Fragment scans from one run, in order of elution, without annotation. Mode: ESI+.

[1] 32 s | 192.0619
|mass|Rel. Int.|
|:-:|:-:|
|59.0501|7|
|68.9831|3|
|82.0153|5|
|86.9943|7|
|100.0249|13|
|105.0039|7|
|110.0091|13|
|118.0352|5|
|128.0195|100|
|129.0223|15|
|130.0186|10|
|146.0299|21|
|147.0331|4|
|148.0294|2|
|149.0235|4|
|151.0364|5|
|166.9839|3|
|169.0429|3|

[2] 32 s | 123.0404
|mass|Rel. Int.|
|:-:|:-:|
|55.0287|3|
|55.0465|3|
|55.0853|3|
|56.9637|4|
|56.9662|21|
|67.0554|6|
|70.0140|18|
|79.0186|100|
|79.0555|6|
|80.0507|4|
|81.0714|23|
|82.0666|3|
|83.0618|19|
|88.0238|67|
|94.0662|5|
|95.0508|3|
|95.0611|3|
|95.0871|17|
|96.0399|3|
|96.0458|21|
|97.0298|13|
|100.0260|4|
|106.0668|16|
|121.1027|3|

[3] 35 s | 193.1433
|mass|Rel. Int.|
|:-:|:-:|
|59.0501|16|
|82.0153|6|
|86.9943|7|
|89.0613|7|
|100.0250|16|
|101.0272|2|
|102.0236|3|
|105.0038|7|
|110.0104|11|
|112.0079|3|
|118.0355|4|
|128.0195|100|
|129.0222|17|
|130.0187|22|
|138.0680|2|
|146.0300|18|
|147.0335|4|
|148.0294|5|
|151.0365|3|

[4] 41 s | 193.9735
|mass|Rel. Int.|
|:-:|:-:|
|59.0507|17|
|68.9837|7|
|82.0154|9|
|84.0131|3|
|86.9945|13|
|88.9920|3|
|89.0615|11|
|100.0262|26|
|101.0272|6|
|102.0238|8|
|105.0051|13|
|106.0061|5|
|107.0026|4|
|110.0106|16|
|111.0117|4|
|112.0082|5|
|113.9656|4|
|118.0371|7|
|128.0012|3|
|128.0213|100|
|129.0227|30|
|130.0189|39|
|133.0878|2|
|138.0664|5|
|146.0322|23|
|147.0334|6|
|148.0297|9|
|151.0380|3|
|192.1765|2|

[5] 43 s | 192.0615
|mass|Rel. Int.|
|:-:|:-:|
|59.0500|12|
|68.9836|3|
|82.0145|7|
|86.9934|8|
|100.0249|13|
|105.0037|6|
|110.0104|14|
|118.0352|4|
|128.0194|100|
|129.0221|17|
|130.0185|11|
|146.0299|21|
|147.0331|3|
|148.0292|3|
|149.0234|2|
|151.0355|5|

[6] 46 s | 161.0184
|mass|Rel. Int.|
|:-:|:-:|
|57.0712|6|
|59.0503|4|
|72.0453|36|
|72.0823|20|
|81.0711|7|
|84.9604|100|
|90.9774|71|
|92.1186|7|
|95.0871|25|
|100.0769|4|
|102.9721|20|
|114.0566|4|
|115.0629|4|
|120.9823|6|
|143.9981|8|
|159.1019|8|
|159.1597|5|
|161.0204|23|

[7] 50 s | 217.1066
|mass|Rel. Int.|
|:-:|:-:|
|55.0556|18|
|67.0556|2|
|81.0712|3|
|83.0499|35|
|83.0870|5|
|85.0661|3|
|87.0456|2|
|89.0247|2|
|89.0614|16|
|95.0501|3|
|95.0873|6|
|97.0664|2|
|99.0455|3|
|101.0603|23|
|109.0656|2|
|111.0446|84|
|112.0486|3|
|113.0611|6|
|123.0813|5|
|127.0774|8|
|129.0565|22|
|131.0033|2|
|141.0925|3|
|149.0147|7|
|155.0704|99|
|156.0758|10|
|173.0593|3|
|173.0811|97|
|174.0846|11|
|181.0874|5|
|181.1253|10|
|183.1043|6|
|199.0965|12|
|215.0936|3|
|215.1259|39|
|217.1103|100|

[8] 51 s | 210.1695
|mass|Rel. Int.|
|:-:|:-:|
|59.0501|5|
|84.9604|100|
|85.9638|4|
|86.9574|3|
|87.0457|2|
|88.9532|9|
|89.0612|2|
|98.9856|2|
|102.9708|16|
|120.9812|5|
|125.9865|12|
|143.9970|28|
|145.0003|3|
|147.9904|4|
|162.0077|5|

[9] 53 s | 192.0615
|mass|Rel. Int.|
|:-:|:-:|
|57.0348|2|
|59.0500|34|
|68.9829|3|
|82.0145|5|
|86.9943|7|
|87.0449|3|
|100.0249|14|
|105.0038|8|
|110.0104|14|
|118.0352|5|
|128.0195|100|
|129.0222|18|
|130.0185|11|
|146.0299|22|
|147.0332|4|
|148.0272|3|
|149.0235|6|
|151.0357|5|

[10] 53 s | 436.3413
|mass|Rel. Int.|
|:-:|:-:|
|57.0712|9|
|68.0459|3|
|71.0870|19|
|74.0981|4|
|92.1200|4|
|149.0235|100|
|150.0283|6|
|167.0360|14|
|180.8465|4|
|325.0813|5|

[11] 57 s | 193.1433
|mass|Rel. Int.|
|:-:|:-:|
|59.0501|35|
|68.9836|3|
|82.0145|5|
|86.9944|7|
|87.0455|4|
|89.0613|16|
|100.0249|14|
|101.0270|3|
|102.0235|3|
|105.0038|7|
|110.0091|11|
|112.0081|3|
|118.0352|6|
|119.0510|3|
|128.0195|100|
|129.0223|17|
|130.0186|23|
|133.0861|4|
|138.0680|3|
|146.0299|22|
|147.0332|4|
|148.0293|5|
|151.0361|4|

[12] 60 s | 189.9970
|mass|Rel. Int.|
|:-:|:-:|
|59.0501|9|
|68.9837|3|
|82.0153|4|
|86.9944|6|
|88.9541|2|
|100.0250|13|
|105.0050|6|
|110.0092|14|
|115.0769|2|
|118.0366|3|
|121.0304|2|
|122.9632|3|
|124.9614|3|
|128.0195|100|
|146.0300|20|
|149.0236|25|
|150.0287|3|
|151.0361|5|
|153.0933|3|
|164.9834|15|
|166.9817|18|

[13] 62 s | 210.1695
|mass|Rel. Int.|
|:-:|:-:|
|56.9661|2|
|59.0500|5|
|84.9604|100|
|85.9637|5|
|86.9571|3|
|87.0447|3|
|88.9533|10|
|89.0613|2|
|98.9857|2|
|102.9707|17|
|120.9813|4|
|125.9865|14|
|143.9969|25|
|145.0002|3|
|147.9896|4|
|151.1134|2|
|162.0076|4|

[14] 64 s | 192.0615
|mass|Rel. Int.|
|:-:|:-:|
|57.0348|2|
|59.0500|38|
|68.9836|3|
|82.0145|5|
|86.9943|7|
|100.0249|14|
|105.0037|7|
|110.0103|11|
|118.0354|4|
|119.0506|2|
|128.0194|100|
|129.0222|14|
|130.0168|13|
|146.0299|21|
|147.0331|3|
|148.0293|2|
|149.0235|5|
|151.0360|4|
|166.9813|3|

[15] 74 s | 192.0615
|mass|Rel. Int.|
|:-:|:-:|
|57.0348|2|
|59.0500|33|
|68.9836|3|
|82.0144|6|
|86.9943|8|
|87.0456|4|
|100.0248|13|
|101.0268|2|
|105.0037|7|
|110.0090|14|
|118.0351|4|
|128.0194|100|
|129.0205|18|
|130.0168|10|
|146.0298|22|
|147.0313|4|
|148.0292|2|
|149.0252|5|
|151.0364|4|
|166.9839|2|

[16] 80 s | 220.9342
|mass|Rel. Int.|
|:-:|:-:|
|56.9491|4|
|59.0505|15|
|68.0582|3|
|84.9609|4|
|87.0448|100|
|90.9773|54|
|101.0610|9|
|111.9694|5|
|120.8605|4|
|139.9646|4|
|149.0249|7|
|181.0861|7|

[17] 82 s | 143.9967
|mass|Rel. Int.|
|:-:|:-:|
|56.9661|3|
|59.0618|3|
|62.9305|13|
|70.0134|4|
|72.0459|2|
|79.0194|24|
|80.9413|2|
|81.0715|6|
|84.9604|24|
|88.0238|20|
|97.0665|2|
|99.0821|2|
|101.0725|2|
|102.9707|5|
|103.9562|8|
|120.0240|8|
|121.9665|100|

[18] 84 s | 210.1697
|mass|Rel. Int.|
|:-:|:-:|
|59.0501|7|
|84.9604|100|
|85.9637|3|
|86.9574|3|
|87.0447|3|
|88.9542|9|
|89.0613|2|
|102.9720|17|
|106.9648|2|
|120.9827|4|
|125.9865|13|
|143.9969|23|
|145.0021|3|
|147.9919|3|
|162.0076|3|

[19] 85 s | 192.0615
|mass|Rel. Int.|
|:-:|:-:|
|57.0348|2|
|59.0501|42|
|68.9836|3|
|82.0145|5|
|86.9943|8|
|87.0447|3|
|100.0249|14|
|101.0269|2|
|102.0235|2|
|105.0038|7|
|110.0091|13|
|117.0926|2|
|118.0352|5|
|119.0511|2|
|128.0195|100|
|129.0206|17|
|130.0186|13|
|146.0300|21|
|147.0331|3|
|148.0297|2|
|149.0238|5|
|151.0358|4|
|166.9837|3|

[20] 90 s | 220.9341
|mass|Rel. Int.|
|:-:|:-:|
|59.0503|13|
|87.0447|100|
|90.9774|25|
|92.1166|6|
|101.0612|5|
|139.9640|5|
|149.0253|5|
|177.0554|4|

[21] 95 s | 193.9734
|mass|Rel. Int.|
|:-:|:-:|
|57.0349|2|
|59.0507|64|
|60.0540|4|
|68.9836|2|
|82.0156|6|
|86.9945|8|
|87.0459|6|
|88.9919|2|
|89.0615|44|
|100.0262|14|
|101.0267|2|
|102.0239|6|
|105.0039|9|
|107.0718|3|
|110.0106|14|
|112.0081|5|
|113.9657|7|
|117.0923|2|
|118.0364|3|
|119.0508|2|
|121.1025|2|
|128.0213|100|
|129.0226|29|
|130.0189|37|
|131.9763|5|
|133.0881|12|
|135.1187|2|
|137.0980|2|
|138.0685|9|
|146.0321|22|
|147.0332|9|
|148.0296|8|
|151.0372|2|
|177.1293|3|
|192.1387|7|
|192.1783|7|

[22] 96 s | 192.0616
|mass|Rel. Int.|
|:-:|:-:|
|57.0348|2|
|59.0500|37|
|68.9836|2|
|82.0153|5|
|86.9943|6|
|87.0455|2|
|100.0249|15|
|102.0232|3|
|105.0037|7|
|110.0091|12|
|118.0353|5|
|119.0509|3|
|128.0195|100|
|129.0206|16|
|130.0168|12|
|146.0299|23|
|147.0329|4|
|148.0292|2|
|149.0234|5|
|151.0357|5|
|166.9815|4|

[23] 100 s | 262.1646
|mass|Rel. Int.|
|:-:|:-:|
|51.9684|5|
|53.9257|5|
|53.9929|5|
|57.0711|8|
|59.0504|6|
|90.9773|100|
|101.0612|30|
|107.0714|8|
|206.0545|7|
|223.0978|12|

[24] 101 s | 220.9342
|mass|Rel. Int.|
|:-:|:-:|
|59.0504|8|
|87.0447|100|
|90.9774|35|
|92.1183|5|
|101.0610|8|
|111.9694|4|
|115.0768|4|
|143.0731|4|
|149.0254|8|
|157.9762|3|
|181.0854|5|

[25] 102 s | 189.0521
|mass|Rel. Int.|
|:-:|:-:|
|57.0347|2|
|59.0500|17|
|67.0554|2|
|81.0710|3|
|83.0870|4|
|88.0226|2|
|88.9542|10|
|93.0711|7|
|95.0868|4|
|97.0661|3|
|107.0871|9|
|109.1029|11|
|111.0820|4|
|115.0767|4|
|121.0298|6|
|121.9677|9|
|122.9617|23|
|123.1184|3|
|124.9616|10|
|125.0979|4|
|127.0772|3|
|135.0824|12|
|137.0970|2|
|147.9908|2|
|149.0237|100|
|150.0284|5|
|153.0932|23|
|154.0962|3|
|155.1085|4|
|159.0715|4|
|164.9835|77|
|166.9816|62|
|171.1020|16|
|173.1190|3|
|187.0972|16|
|187.1288|4|

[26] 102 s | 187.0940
|mass|Rel. Int.|
|:-:|:-:|
|57.0348|3|
|69.0712|4|
|71.0504|4|
|79.0555|3|
|81.0714|9|
|83.0870|8|
|84.9604|97|
|85.0659|3|
|88.0231|12|
|88.9541|8|
|93.0715|11|
|95.0868|4|
|97.0661|4|
|102.9708|17|
|107.0860|18|
|109.0664|8|
|109.1028|7|
|111.0457|4|
|111.0824|8|
|120.9819|5|
|121.1027|4|
|122.9619|22|
|123.0815|4|
|123.1178|5|
|125.0979|10|
|125.9880|11|
|135.0824|13|
|143.9971|18|
|149.0983|7|
|151.0771|4|
|153.0911|39|
|159.0722|11|
|164.9834|100|
|167.1099|8|
|171.1016|22|
|187.0942|30|

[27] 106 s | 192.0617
|mass|Rel. Int.|
|:-:|:-:|
|57.0348|3|
|59.0500|37|
|68.9837|3|
|82.0153|6|
|86.9943|8|
|87.0446|4|
|100.0248|16|
|101.0268|2|
|105.0048|7|
|110.0090|15|
|111.0112|2|
|118.0354|5|
|128.0194|100|
|129.0222|17|
|130.0185|13|
|146.0298|21|
|147.0328|3|
|148.0294|3|
|149.0234|7|
|151.0362|4|
|166.9839|3|

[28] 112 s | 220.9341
|mass|Rel. Int.|
|:-:|:-:|
|59.0504|12|
|87.0448|100|
|87.9551|3|
|90.9772|41|
|92.1169|4|
|99.0750|3|
|100.8662|4|
|101.0611|14|
|111.9696|7|
|116.9872|4|
|120.9048|4|
|133.1029|3|
|149.0246|13|
|157.9760|4|

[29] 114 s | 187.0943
|mass|Rel. Int.|
|:-:|:-:|
|55.0555|3|
|57.0350|3|
|69.0713|3|
|81.0716|8|
|83.0872|7|
|84.9614|95|
|85.9644|3|
|88.0234|10|
|88.9541|3|
|93.0717|10|
|95.0870|3|
|97.0663|3|
|101.0611|4|
|102.9721|21|
|107.0874|20|
|109.0667|9|
|109.1029|4|
|111.0824|8|
|120.9827|7|
|121.1032|7|
|122.9634|17|
|123.1189|9|
|125.0980|11|
|125.9883|7|
|135.0827|10|
|143.9992|16|
|149.0986|8|
|153.0935|32|
|159.0724|14|
|162.0093|3|
|164.9632|3|
|164.9859|100|
|167.1096|10|
|169.0883|3|
|171.1043|17|
|187.0975|22|

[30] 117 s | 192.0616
|mass|Rel. Int.|
|:-:|:-:|
|59.0501|41|
|68.9836|3|
|82.0153|6|
|86.9944|7|
|87.0451|4|
|100.0249|16|
|105.0038|8|
|110.0104|12|
|111.0119|2|
|118.0354|5|
|128.0195|100|
|129.0223|17|
|130.0186|11|
|146.0300|20|
|147.0332|4|
|148.0295|2|
|149.0256|4|
|151.0356|5|
|166.9838|2|

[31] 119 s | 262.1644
|mass|Rel. Int.|
|:-:|:-:|
|57.0711|11|
|63.9237|6|
|68.0529|6|
|71.0379|6|
|71.9795|7|
|90.9773|100|
|101.0612|33|
|109.1029|7|
|121.9887|7|
|205.0199|7|
|220.9380|8|
|223.0960|11|

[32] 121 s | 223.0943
|mass|Rel. Int.|
|:-:|:-:|
|50.9224|2|
|55.8912|2|
|59.0502|7|
|72.9384|6|
|73.0660|3|
|84.9607|3|
|87.0447|46|
|89.0613|16|
|90.9781|4|
|95.0866|3|
|97.9700|6|
|101.0607|4|
|107.0863|4|
|109.0653|4|
|109.1029|3|
|111.9695|4|
|113.9641|100|
|117.0927|4|
|131.9437|3|
|131.9760|28|
|141.9587|68|
|149.0236|41|
|151.0981|4|
|155.9755|4|
|159.9691|81|
|160.9717|4|
|177.0564|5|
|200.9746|6|
|221.0749|3|
|223.0950|26|

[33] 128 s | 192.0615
|mass|Rel. Int.|
|:-:|:-:|
|57.0349|3|
|59.0501|37|
|68.9837|2|
|82.0153|5|
|86.9943|6|
|87.0457|3|
|100.0249|15|
|101.0271|2|
|105.0037|8|
|110.0105|13|
|118.0357|4|
|119.0508|2|
|128.0195|100|
|129.0222|16|
|130.0186|12|
|146.0319|20|
|147.0328|3|
|148.0294|2|
|149.0235|7|
|151.0362|4|
|166.9840|3|

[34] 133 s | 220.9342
|mass|Rel. Int.|
|:-:|:-:|
|59.0504|8|
|87.0447|100|
|90.9774|32|
|92.1171|4|
|99.0454|5|
|101.0614|16|
|111.9695|7|
|118.1595|4|
|139.9656|5|
|149.0249|8|

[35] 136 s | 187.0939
|mass|Rel. Int.|
|:-:|:-:|
|67.0555|4|
|69.0713|7|
|81.0712|10|
|83.0866|5|
|84.9603|100|
|88.0222|13|
|88.9540|7|
|93.0714|10|
|97.0660|3|
|102.9708|18|
|105.0712|3|
|107.0871|20|
|109.0664|11|
|109.1026|8|
|111.0452|3|
|111.0818|7|
|120.9826|3|
|121.1027|6|
|122.9631|20|
|123.0820|3|
|123.1185|10|
|125.0979|10|
|125.9879|7|
|135.0806|13|
|139.1132|3|
|141.0924|3|
|143.9987|14|
|149.0972|3|
|153.0910|41|
|159.0699|16|
|164.9833|97|
|167.1086|9|
|169.0870|3|
|171.1017|15|
|185.1174|4|
|187.0945|33|

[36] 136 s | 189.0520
|mass|Rel. Int.|
|:-:|:-:|
|57.0348|3|
|59.0500|16|
|62.9304|2|
|81.0712|4|
|83.0865|3|
|88.0229|3|
|88.9540|9|
|93.0709|4|
|97.0660|3|
|107.0870|8|
|109.1028|9|
|111.0819|7|
|115.0762|3|
|121.0296|7|
|121.9674|3|
|122.9617|17|
|124.9614|10|
|125.0975|3|
|127.0763|2|
|135.0821|11|
|137.0973|4|
|149.0235|100|
|150.0277|3|
|153.0910|24|
|154.0963|3|
|155.1084|3|
|159.0719|3|
|164.9856|83|
|166.9814|55|
|171.1019|15|
|179.9057|2|
|187.0683|2|
|187.0970|10|

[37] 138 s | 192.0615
|mass|Rel. Int.|
|:-:|:-:|
|59.0500|34|
|68.9830|3|
|82.0145|6|
|86.9933|9|
|87.0445|3|
|100.0249|14|
|101.0268|2|
|105.0037|9|
|110.0090|13|
|111.0114|2|
|118.0354|5|
|128.0194|100|
|129.0204|16|
|130.0168|11|
|146.0298|22|
|147.0312|4|
|148.0293|3|
|149.0235|6|
|151.0359|4|
|166.9837|2|

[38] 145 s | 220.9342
|mass|Rel. Int.|
|:-:|:-:|
|59.0478|3|
|59.0505|18|
|69.8946|3|
|76.9072|4|
|87.0447|100|
|90.9774|34|
|92.9703|4|
|101.0610|14|
|107.0869|4|
|123.8761|3|
|139.9641|4|
|149.0252|9|
|151.0786|3|
|157.9753|7|
|198.0019|4|

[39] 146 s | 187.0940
|mass|Rel. Int.|
|:-:|:-:|
|57.0712|3|
|69.0712|2|
|71.0503|3|
|81.0714|9|
|83.0868|3|
|84.9604|84|
|88.0231|13|
|88.9536|3|
|93.0715|10|
|97.0657|2|
|101.0611|2|
|102.9707|16|
|107.0859|14|
|109.0666|8|
|109.1023|4|
|111.0820|3|
|120.9821|3|
|121.1024|3|
|122.9619|20|
|123.0823|3|
|123.1185|10|
|125.0964|11|
|125.9877|5|
|135.0824|14|
|143.9969|14|
|144.1395|2|
|149.0981|9|
|153.0910|34|
|159.0700|15|
|164.9630|2|
|164.9833|100|
|167.1086|4|
|169.0874|3|
|171.1020|12|
|187.0947|24|

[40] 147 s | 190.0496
|mass|Rel. Int.|
|:-:|:-:|
|59.0500|8|
|82.0145|5|
|86.9943|6|
|88.9542|2|
|100.0249|14|
|105.0038|5|
|110.0090|13|
|118.0366|3|
|122.9632|2|
|124.9613|3|
|128.0195|100|
|146.0299|22|
|149.0234|22|
|151.0363|5|
|153.0911|5|
|164.9832|9|
|166.9815|13|

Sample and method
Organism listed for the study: Law enforcement seizures, Powder
Material: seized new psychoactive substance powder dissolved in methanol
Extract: methanol
Study: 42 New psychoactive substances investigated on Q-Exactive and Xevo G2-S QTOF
